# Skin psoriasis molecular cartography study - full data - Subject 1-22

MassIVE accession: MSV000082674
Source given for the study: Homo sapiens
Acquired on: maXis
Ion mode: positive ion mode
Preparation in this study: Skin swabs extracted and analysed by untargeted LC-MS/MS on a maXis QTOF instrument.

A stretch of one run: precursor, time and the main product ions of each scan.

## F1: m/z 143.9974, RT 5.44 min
#m/z, rel. int.
84.9612, 999
125.0672, 669
97.0267, 632
125.9861, 559
121.9609, 504
116.0732, 376
102.0281, 202
101.1225, 192

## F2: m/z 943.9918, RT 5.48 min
#m/z, rel. int.
943.9975, 999
767.0795, 615
299.1938, 529
713.4335, 504
236.1268, 495
749.0775, 495
168.0955, 427
735.9146, 418
656.4191, 384
419.1468, 376
749.8449, 367
322.9974, 359
618.8000, 359
654.7903, 359
718.7212, 359
292.1318, 341
903.9428, 333
532.8412, 316
796.8804, 316
431.0368, 290
444.1651, 290
225.1324, 282
770.2983, 282
249.0653, 273
278.1083, 273
437.2084, 273
504.2700, 273
941.7820, 273
876.7346, 256
478.9105, 213
601.2620, 213
878.8608, 154
728.6575, 137
601.1255, 111
707.7632, 51

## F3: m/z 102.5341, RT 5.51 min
#m/z, rel. int.
88.0227, 999
97.0315, 497
79.0156, 447
84.9576, 286
91.0247, 276
88.9129, 151
91.0437, 95
99.9167, 60
97.0522, 50

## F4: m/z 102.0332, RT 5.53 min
#m/z, rel. int.
88.0219, 999
84.9612, 899
97.0308, 813
79.0183, 410
99.9783, 168

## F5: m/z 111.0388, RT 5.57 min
#m/z, rel. int.
87.0043, 999
88.0230, 536
96.0091, 478
98.0299, 427
99.0106, 369
97.0299, 362
108.0171, 362
99.9663, 290
100.9426, 268
99.0501, 109

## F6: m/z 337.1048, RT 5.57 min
#m/z, rel. int.
337.1076, 999
219.9630, 323
137.0602, 295
318.1209, 250
165.0957, 237
317.1961, 213
319.2885, 213
261.0685, 205
226.9583, 164
196.0998, 160
328.0867, 135
322.2507, 127
295.8570, 115
220.0309, 98
296.9077, 45

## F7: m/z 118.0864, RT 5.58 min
#m/z, rel. int.
118.0871, 999
81.9538, 17

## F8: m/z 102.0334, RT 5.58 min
#m/z, rel. int.
88.0226, 999
97.0291, 360
79.0157, 180
82.0240, 172
91.0247, 69

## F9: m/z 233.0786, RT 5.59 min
#m/z, rel. int.
233.0810, 999
129.1304, 270
125.0317, 249
96.9226, 227
197.1927, 206
192.9668, 180
215.1253, 171
217.1091, 150
216.9632, 146
139.0762, 124
173.0987, 99
173.0700, 69

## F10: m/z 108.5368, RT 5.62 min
#m/z, rel. int.
87.0000, 999
98.0182, 999
107.0215, 921
107.0030, 859
100.1135, 515

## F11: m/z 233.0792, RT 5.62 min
#m/z, rel. int.
233.0795, 999
215.1982, 428
228.8611, 303
193.0939, 107

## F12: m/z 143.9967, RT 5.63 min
#m/z, rel. int.
143.9953, 999
125.0250, 530
84.9582, 495
130.0742, 313

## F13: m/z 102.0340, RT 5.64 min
#m/z, rel. int.
88.0224, 999
100.0359, 273
97.0283, 251

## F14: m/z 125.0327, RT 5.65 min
#m/z, rel. int.
124.0878, 999
125.0815, 787
125.1161, 672
125.0339, 460
125.1005, 300

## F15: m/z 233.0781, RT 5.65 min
#m/z, rel. int.
233.0803, 999
215.1601, 280
203.1241, 275
217.1007, 275
119.0368, 234
217.1401, 234
185.1171, 181
215.0610, 169

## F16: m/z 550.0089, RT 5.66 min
#m/z, rel. int.
526.9753, 999
540.4991, 737
210.9671, 655
102.0743, 622
531.5060, 540
498.5714, 532
351.8236, 491
372.2242, 434
395.4854, 434
449.8681, 434
115.9618, 426
541.0123, 426
233.0998, 418
287.9469, 393
404.4905, 385
536.8864, 352
384.8520, 336
485.1555, 336
453.2010, 328
337.1103, 319
409.0974, 319
437.1663, 319
288.9217, 303
452.1943, 303
338.1148, 279
482.9992, 262
449.0420, 229
430.9744, 221
224.1131, 213
301.9886, 180
327.0972, 180
479.7934, 49

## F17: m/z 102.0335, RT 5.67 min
#m/z, rel. int.
88.0233, 999
100.0320, 954
79.0195, 772
99.0225, 757
90.0562, 197

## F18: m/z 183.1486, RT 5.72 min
#m/z, rel. int.
159.9695, 999
167.1559, 562
183.1493, 453
179.9765, 421
142.9714, 406
113.9658, 336
141.9582, 328
137.0952, 320
100.9347, 203
156.1376, 101

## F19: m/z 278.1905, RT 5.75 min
#m/z, rel. int.
278.1880, 999
149.0266, 674
201.0357, 531
189.0653, 468
236.9123, 468
193.1159, 460
91.0569, 444
118.0779, 420
141.0005, 420
121.1018, 404
219.1295, 380
260.0995, 380
147.0432, 373
211.0827, 357
156.9185, 349
79.0006, 341
233.1272, 333
205.0980, 317
190.0753, 309
220.2197, 301
218.1008, 293
235.1318, 270
166.0499, 119
193.1656, 119
235.2141, 111

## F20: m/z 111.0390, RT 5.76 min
#m/z, rel. int.
88.0240, 999
79.0172, 706
100.0280, 577
97.0278, 353
99.0166, 338
109.0195, 338
111.0393, 313
98.0162, 288
87.0029, 283
108.9551, 244
100.0479, 124
100.9986, 89
99.1056, 75
99.8690, 50

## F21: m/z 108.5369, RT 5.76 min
#m/z, rel. int.
98.5117, 999
105.5357, 405
98.4950, 315
97.5125, 305
99.1491, 155
98.6411, 105
98.7497, 90

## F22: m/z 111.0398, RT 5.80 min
#m/z, rel. int.
88.0233, 999
96.0111, 999
77.9967, 669
91.0285, 652
97.0265, 586
87.0018, 578
111.0380, 537
79.0148, 528
99.0114, 479
85.1189, 272
91.1081, 264
99.8829, 165

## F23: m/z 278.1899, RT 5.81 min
#m/z, rel. int.
278.1922, 999
210.9123, 467
215.0873, 375
196.0727, 355
221.1145, 348
97.9925, 329
233.1302, 322
230.9529, 302
179.0761, 276
239.1605, 276
195.9885, 217
203.0872, 105
127.1321, 39

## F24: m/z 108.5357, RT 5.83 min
#m/z, rel. int.
96.0101, 999
87.0065, 519
100.0340, 416
103.9731, 200

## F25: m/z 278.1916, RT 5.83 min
#m/z, rel. int.
278.1949, 999
117.0691, 639
198.1066, 576
217.0774, 416
233.1349, 416
218.1067, 408
150.1036, 392
203.0675, 360
242.0406, 352
229.0747, 328
163.0511, 288
242.0808, 272
274.8983, 240
234.9550, 160
222.1504, 48

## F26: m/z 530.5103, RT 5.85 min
#m/z, rel. int.
82.9449, 999
507.4979, 524
404.9186, 508
498.4741, 508
200.9625, 491
389.9348, 475
243.1460, 433
383.8779, 433
210.9471, 408
249.1467, 391
263.1639, 358
406.8731, 358
431.9119, 358
452.7866, 350
519.0137, 350
389.8603, 333
447.9056, 325
329.2510, 316
466.9825, 300
301.9059, 283
528.2391, 275
471.2020, 258
283.1768, 241
466.2696, 216

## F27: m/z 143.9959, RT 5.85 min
#m/z, rel. int.
84.9594, 999
121.9697, 608
102.0322, 490
122.0554, 472
126.0652, 409
125.1006, 345
125.9849, 345
99.0443, 154

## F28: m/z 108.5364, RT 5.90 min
#m/z, rel. int.
98.5128, 999
99.2423, 316
97.5145, 283
95.5734, 212

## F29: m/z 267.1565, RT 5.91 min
#m/z, rel. int.
267.1572, 999
249.1375, 500
224.1554, 461
226.0551, 400
189.0519, 377
264.8955, 230

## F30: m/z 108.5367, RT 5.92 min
#m/z, rel. int.
87.0064, 999
104.9952, 736
95.0107, 683
98.8623, 589
99.8511, 421
96.0462, 263
84.1022, 189
96.0072, 95

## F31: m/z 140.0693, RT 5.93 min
#m/z, rel. int.
102.9721, 999
118.5305, 870
113.9582, 741

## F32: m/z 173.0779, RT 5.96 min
#m/z, rel. int.
173.0760, 999
151.9825, 462
167.9485, 453
155.1059, 444
85.0822, 398
149.0072, 130

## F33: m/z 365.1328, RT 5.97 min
#m/z, rel. int.
365.1297, 999
220.8870, 410
90.9716, 387
184.0747, 372
323.8303, 333
267.8478, 325
225.1054, 318
305.1129, 302
191.0304, 287
158.9673, 279
331.2271, 248
317.1893, 178
325.1015, 178

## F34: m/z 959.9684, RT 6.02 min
#m/z, rel. int.
959.9604, 999
96.9230, 457
442.2357, 429
784.9832, 422
538.6435, 394
913.9217, 380
231.0619, 366
575.6135, 366
794.0153, 324
892.7351, 317
696.9943, 302
748.3377, 295
138.0583, 281
911.9875, 281
677.9747, 274
453.9933, 267
848.1869, 267
426.0450, 260
625.1659, 260
843.2671, 253
847.1567, 253
819.7987, 246
468.9136, 232
494.8371, 232
700.6309, 232
905.0129, 232
890.6515, 211
205.1523, 197
762.4340, 197
802.9188, 190
885.4383, 190
355.1580, 183
893.0084, 176
363.8194, 162
832.3000, 162
730.9506, 134

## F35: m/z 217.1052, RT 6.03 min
#m/z, rel. int.
217.1062, 999
97.9887, 417
82.9431, 313

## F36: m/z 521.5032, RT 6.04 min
#m/z, rel. int.
498.4921, 999
461.3250, 466
511.1096, 466
481.0706, 443
357.2365, 376
510.0046, 376
498.5675, 360
380.8538, 346
424.0939, 315
452.8968, 315
454.1669, 248
507.5161, 248
355.9939, 210
489.2324, 203
322.9223, 135
268.0789, 128
459.6528, 90
458.0687, 83
457.0736, 68
261.2358, 45

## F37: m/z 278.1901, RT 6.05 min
#m/z, rel. int.
257.0309, 999
163.1146, 984
184.0720, 865
235.1746, 865
179.0816, 835
178.0774, 805
233.0728, 760
242.9663, 760
196.0611, 716
166.0757, 686
218.0481, 686
221.0792, 686
103.0508, 567
193.0967, 552
112.9905, 507
118.0758, 492
253.9297, 492
176.9835, 477
228.9154, 447
111.9070, 417
224.1610, 239

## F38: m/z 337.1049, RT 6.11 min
#m/z, rel. int.
337.1079, 999
171.1349, 393
321.3097, 393
292.9648, 373
183.1373, 306
221.9135, 300
186.9937, 293
319.1574, 253
321.1564, 246
294.0921, 213
234.9399, 146
187.1052, 40

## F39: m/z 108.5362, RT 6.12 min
#m/z, rel. int.
98.5138, 999
86.0053, 233
97.0307, 221
100.1812, 205
87.0037, 201
100.2310, 71
99.6983, 51
98.7122, 47

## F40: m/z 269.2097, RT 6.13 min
#m/z, rel. int.
269.2062, 999
109.1025, 643
213.0659, 643
179.1055, 556
253.1288, 547
257.1392, 539
226.1416, 504
177.1633, 495
225.1352, 487
242.9229, 452
250.9731, 382
170.1066, 313
185.9594, 269
211.0453, 269
